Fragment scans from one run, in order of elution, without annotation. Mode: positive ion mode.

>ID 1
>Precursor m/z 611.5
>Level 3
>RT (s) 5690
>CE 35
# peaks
173.1 13
196.7 27
245.2 16
285.0 13
297.4 3
317.8 19
338.8 8
347.3 20
369.4 25
385.2 7
457.6 8
465.6 8
519.4 29
520.0 27
523.0 16
537.5 94
555.7 48
575.8 20
593.4 100
594.0 6

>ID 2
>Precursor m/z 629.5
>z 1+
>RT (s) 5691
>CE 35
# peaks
227.1 3
277.4 2
317.3 5
351.4 2
383.4 6
385.6 4
425.5 4
439.6 4
449.4 2
457.5 5
459.5 2
489.6 3
497.5 2
501.6 2
511.6 2
513.6 3
515.6 13
519.7 9
537.3 5
555.7 6
556.3 3
558.0 2
569.3 7
570.1 3
593.3 8
611.6 100

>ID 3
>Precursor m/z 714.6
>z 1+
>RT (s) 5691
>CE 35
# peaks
254.3 8
329.4 7
332.6 10
359.4 17
371.4 13
393.2 19
413.1 5
426.9 7
432.9 8
435.4 6
441.6 20
443.6 16
487.6 5
489.4 78
511.3 17
515.4 6
517.7 29
519.5 7
529.5 38
531.5 10
546.4 18
560.7 12
593.2 11
593.9 8
598.0 6
611.5 97
616.4 7
629.5 100
630.1 8
645.4 23
647.6 29
655.8 6
661.9 15
676.5 22
695.8 28
696.8 25

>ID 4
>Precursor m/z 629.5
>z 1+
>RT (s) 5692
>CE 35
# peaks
292.0 2
309.1 4
317.7 3
351.6 4
374.1 2
383.4 9
386.4 5
443.8 2
492.9 2
501.8 4
502.5 5
513.7 10
514.5 2
515.5 5
516.4 9
519.6 2
530.6 4
537.4 9
555.7 4
571.3 3
595.4 3
611.6 16
612.7 100

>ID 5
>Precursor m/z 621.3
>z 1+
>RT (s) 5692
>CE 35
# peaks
289.7 22
361.1 52
367.1 31
563.5 100
603.4 89
604.8 20

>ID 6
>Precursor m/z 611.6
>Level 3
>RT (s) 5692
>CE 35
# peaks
213.3 18
221.1 5
222.9 30
239.5 11
247.4 12
309.5 8
327.5 14
355.4 7
371.4 23
377.4 7
381.6 12
385.5 82
411.7 7
415.4 9
419.4 11
423.5 23
425.5 58
439.2 14
447.6 13
451.5 37
457.4 40
463.6 6
477.5 14
491.5 17
497.8 30
501.4 10
513.0 10
513.7 7
519.5 83
520.1 28
527.6 15
537.6 29
555.6 100
557.4 21
575.7 31
593.6 93

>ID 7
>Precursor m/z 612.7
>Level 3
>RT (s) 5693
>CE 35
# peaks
182.2 44
235.0 20
246.3 34
342.3 20
383.1 14
385.9 24
386.6 9
411.3 16
421.3 14
422.8 34
426.5 37
457.3 11
496.6 36
500.7 22
501.4 10
514.4 6
520.8 56
555.9 32
556.6 100
594.3 8

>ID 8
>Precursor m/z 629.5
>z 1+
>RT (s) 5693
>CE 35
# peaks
351.3 2
369.3 3
383.3 4
385.4 2
515.4 14
519.3 4
529.4 4
537.6 4
547.3 2
555.5 5
570.2 3
593.5 13
611.5 100

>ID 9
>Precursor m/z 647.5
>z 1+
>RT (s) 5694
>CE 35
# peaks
245.3 14
259.4 8
265.3 3
270.0 9
320.2 9
335.4 3
347.2 13
349.4 25
353.2 6
398.8 21
409.5 10
413.4 3
475.4 13
476.5 9
501.9 3
517.4 7
530.4 10
531.4 35
533.5 4
537.5 15
547.5 24
611.4 40
629.2 71
629.8 100

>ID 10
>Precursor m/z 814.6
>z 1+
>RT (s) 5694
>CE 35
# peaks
342.3 3
445.7 4
506.5 2
656.0 3
678.8 3
696.3 2
713.5 2
778.4 4
795.9 14
796.6 100

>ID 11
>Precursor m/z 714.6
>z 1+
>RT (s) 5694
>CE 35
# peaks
305.4 61
489.9 78
504.8 30
515.6 16
529.9 47
534.2 69
548.1 81
566.5 47
611.5 26
628.5 16
630.1 39
634.7 100
656.5 78
679.7 50
696.5 56

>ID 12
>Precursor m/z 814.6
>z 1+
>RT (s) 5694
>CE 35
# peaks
325.0 4
419.3 4
555.8 8
626.5 15
643.4 3
678.6 13
697.3 13
753.7 5
755.6 4
796.6 31
797.6 100

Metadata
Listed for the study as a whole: food metagenome, blank sample
MS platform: LTQ-FT (Thermo Fisher Scientific)
Sample: organism: food metagenome; food: Pork hum
Title: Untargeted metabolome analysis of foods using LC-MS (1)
